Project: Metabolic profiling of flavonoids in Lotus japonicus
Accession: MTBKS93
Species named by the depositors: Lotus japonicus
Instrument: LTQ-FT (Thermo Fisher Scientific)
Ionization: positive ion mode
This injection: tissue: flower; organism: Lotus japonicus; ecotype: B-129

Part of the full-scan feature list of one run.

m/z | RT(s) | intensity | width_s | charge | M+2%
814.9937 | 3211 | 3.3e5 | 24 | - | -
816.9906 | 3211 | 3.2e5 | 21 | 1 | 55
810.4293 | 3214 | 3.1e5 | 17 | 2 | -
480.9870 | 3214 | 3.2e5 | 24 | 1 | 50
815.0056 | 3214 | 2.6e5 | 15 | 1 | -
478.9932 | 3214 | 2.2e5 | 14 | - | -
610.2950 | 3214 | 1.7e5 | 14 | 1 | -
810.4197 | 3219 | 3.3e5 | 11 | - | -
478.9889 | 3223 | 2.0e5 | 23 | 1 | -
810.9212 | 3225 | 2.9e5 | 11 | - | -
610.2878 | 3225 | 1.8e5 | 23 | - | -
810.4221 | 3234 | 3.5e5 | 10 | 2 | -
814.9953 | 3234 | 3.1e5 | 10 | 1 | 101
818.9904 | 3234 | 1.8e5 | 10 | - | -
480.9870 | 3237 | 2.9e5 | 10 | 1 | 51
478.9904 | 3254 | 2.1e5 | 11 | 1 | -
814.9889 | 3260 | 2.3e5 | 4 | - | -
480.9877 | 3264 | 3.1e5 | 18 | - | -
609.2858 | 3266 | 5.1e5 | 19 | 1 | 6
814.9903 | 3266 | 3.5e5 | 9 | 1 | 101
818.9851 | 3266 | 1.8e5 | 5 | 1 | 32
810.4170 | 3267 | 3.4e5 | 12 | 2 | -
480.9893 | 3279 | 3.0e5 | 13 | 1 | 50
815.0087 | 3279 | 2.3e5 | 5 | 1 | -
478.9921 | 3279 | 2.0e5 | 13 | 1 | -
814.9925 | 3286 | 2.8e5 | 7 | 1 | 103
810.9198 | 3287 | 2.7e5 | 6 | 1 | -
480.9854 | 3287 | 2.0e5 | 9 | 1 | 53
482.9951 | 3292 | 1.8e5 | 5 | - | -
810.4182 | 3302 | 3.2e5 | 9 | 2 | -
814.9913 | 3302 | 2.9e5 | 9 | 1 | -
810.4202 | 3317 | 3.1e5 | 19 | 2 | -
478.9896 | 3317 | 1.9e5 | 21 | - | -
818.9880 | 3317 | 1.7e5 | 22 | 1 | 33
814.9929 | 3319 | 3.1e5 | 37 | 1 | 97
480.9879 | 3330 | 3.0e5 | 9 | 1 | -
609.2844 | 3340 | 5.1e5 | 10 | 1 | -
810.4194 | 3340 | 3.2e5 | 9 | 2 | -
814.9895 | 3348 | 2.7e5 | 7 | - | -
810.4341 | 3352 | 2.5e5 | 16 | 2 | -
815.0073 | 3352 | 2.3e5 | 16 | 1 | 107
810.4162 | 3353 | 2.7e5 | 11 | - | -
814.9888 | 3353 | 2.2e5 | 5 | - | -
816.9859 | 3353 | 2.1e5 | 3 | - | -
479.0022 | 3357 | 1.9e5 | 19 | - | -
810.4180 | 3363 | 3.0e5 | 16 | - | -
814.9918 | 3363 | 2.9e5 | 12 | 1 | 99
609.3039 | 3372 | 3.2e5 | 12 | - | -
480.9869 | 3384 | 2.4e5 | 10 | - | -
480.9865 | 3395 | 2.5e5 | 12 | - | -
810.4184 | 3402 | 3.1e5 | 9 | 2 | -
814.9922 | 3402 | 2.9e5 | 10 | - | -
816.9887 | 3402 | 2.8e5 | 9 | - | -
810.4261 | 3408 | 2.9e5 | 4 | 2 | -
480.9892 | 3417 | 2.5e5 | 15 | 1 | 51
478.9925 | 3417 | 1.7e5 | 15 | 1 | 62
